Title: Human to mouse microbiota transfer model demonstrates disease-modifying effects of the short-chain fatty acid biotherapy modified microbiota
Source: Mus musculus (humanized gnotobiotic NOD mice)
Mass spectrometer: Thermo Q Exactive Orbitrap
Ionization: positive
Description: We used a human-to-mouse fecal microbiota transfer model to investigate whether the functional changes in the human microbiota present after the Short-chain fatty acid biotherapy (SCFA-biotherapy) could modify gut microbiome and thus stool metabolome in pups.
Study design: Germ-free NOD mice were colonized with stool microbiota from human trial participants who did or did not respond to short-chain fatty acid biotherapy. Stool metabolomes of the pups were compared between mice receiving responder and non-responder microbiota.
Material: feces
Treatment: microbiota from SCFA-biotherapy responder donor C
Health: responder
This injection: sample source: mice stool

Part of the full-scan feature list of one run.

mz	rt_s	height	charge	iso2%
254.187	1184	1.3e6	-	-
237.124	1184	1.1e6	-	-
409.197	1185	2.3e6	-	-
97.991	1186	3.3e6	-	-
280.140	1186	1.2e6	-	-
212.119	1187	1.2e6	-	-
213.136	1189	2.1e6	-	-
267.171	1191	5.2e6	1	-
235.112	1191	1.1e6	-	-
260.197	1192	2.5e6	1	-
148.097	1193	4.1e6	-	-
271.166	1193	3.2e6	-	-
308.197	1193	1.8e6	-	-
248.143	1193	1.6e6	-	-
231.134	1193	1.6e6	-	-
423.228	1193	1.4e6	-	-
401.240	1194	1.1e6	-	-
326.208	1196	2.1e6	-	-
351.251	1196	1.3e6	-	-
97.991	1197	3.6e6	-	-
393.225	1199	2.6e6	-	-
255.145	1199	1.2e6	-	-
234.078	1200	2.9e6	-	-
350.171	1200	1.2e6	-	-
267.134	1200	1.2e6	-	-
302.187	1200	1.2e6	-	-
147.113	1201	4.3e6	1	-
428.215	1201	1.9e6	1	-
231.171	1202	1.3e6	-	-
290.151	1203	1.9e6	-	-
407.230	1203	1.2e6	-	-
136.097	1204	1.9e6	-	-
207.113	1204	1.8e6	-	-
315.155	1204	1.8e6	-	-
179.093	1205	2.2e6	2	-
405.250	1205	1.1e6	-	-
274.213	1206	3.3e6	1	-
146.165	1206	1.0e6	-	-
266.160	1207	4.1e6	-	-
138.112	1207	1.7e6	-	-
435.261	1207	1.2e6	-	-
357.178	1208	4.2e6	1	-
256.166	1208	2.8e6	-	-
348.192	1208	2.7e6	-	-
370.234	1208	2.0e6	-	-
246.134	1208	1.2e6	-	-
449.240	1213	3.2e6	-	-
537.245	1213	1.7e6	-	-
338.207	1213	1.6e6	-	-
303.167	1213	1.4e6	-	-
465.271	1214	4.0e6	1	-
393.169	1214	3.7e6	-	-
309.166	1214	3.0e6	-	-
362.202	1214	1.5e6	-	-
264.171	1215	3.8e6	-	-
336.192	1216	2.7e6	1	-
155.118	1216	1.7e6	-	-
215.655	1216	1.5e6	-	-
374.204	1216	1.1e6	-	-
137.108	1217	2.3e6	-	-
158.615	1217	1.6e6	-	-
373.174	1217	1.4e6	-	-
392.218	1217	1.4e6	-	-
367.186	1217	1.4e6	-	-
141.114	1217	1.1e6	-	-
299.143	1217	1.0e6	-	-
398.193	1219	3.5e6	-	-
329.171	1219	1.3e6	-	-
152.111	1220	1.4e6	-	-
326.171	1220	1.3e6	-	-
292.653	1220	2.7e6	-	-
276.170	1220	2.0e6	-	-
248.635	1220	1.9e6	-	-
301.176	1220	1.8e6	-	-
236.176	1220	1.6e6	-	-
354.202	1220	1.6e6	-	-
257.170	1220	1.3e6	-	-
387.249	1220	1.2e6	-	-
239.159	1221	3.2e6	-	-
295.166	1221	1.6e6	-	-
228.180	1221	1.5e6	-	-
286.176	1221	1.4e6	-	-
151.598	1222	3.8e6	-	-
280.166	1223	3.4e6	-	-
128.954	1223	1.9e6	-	-
128.623	1224	4.8e6	-	-
391.234	1224	2.6e6	-	-
114.128	1224	2.0e6	-	-
276.728	1224	1.3e6	-	-
356.183	1224	1.2e6	-	-
285.145	1224	1.2e6	-	-
245.186	1225	3.5e6	-	-
152.175	1225	1.6e6	-	-
151.581	1226	5.6e6	-	-
149.108	1227	2.8e6	-	-
365.240	1227	1.6e6	-	-
224.176	1227	1.3e6	-	-
163.108	1228	1.9e6	-	-
340.218	1228	1.6e6	-	-
306.181	1228	1.5e6	-	-
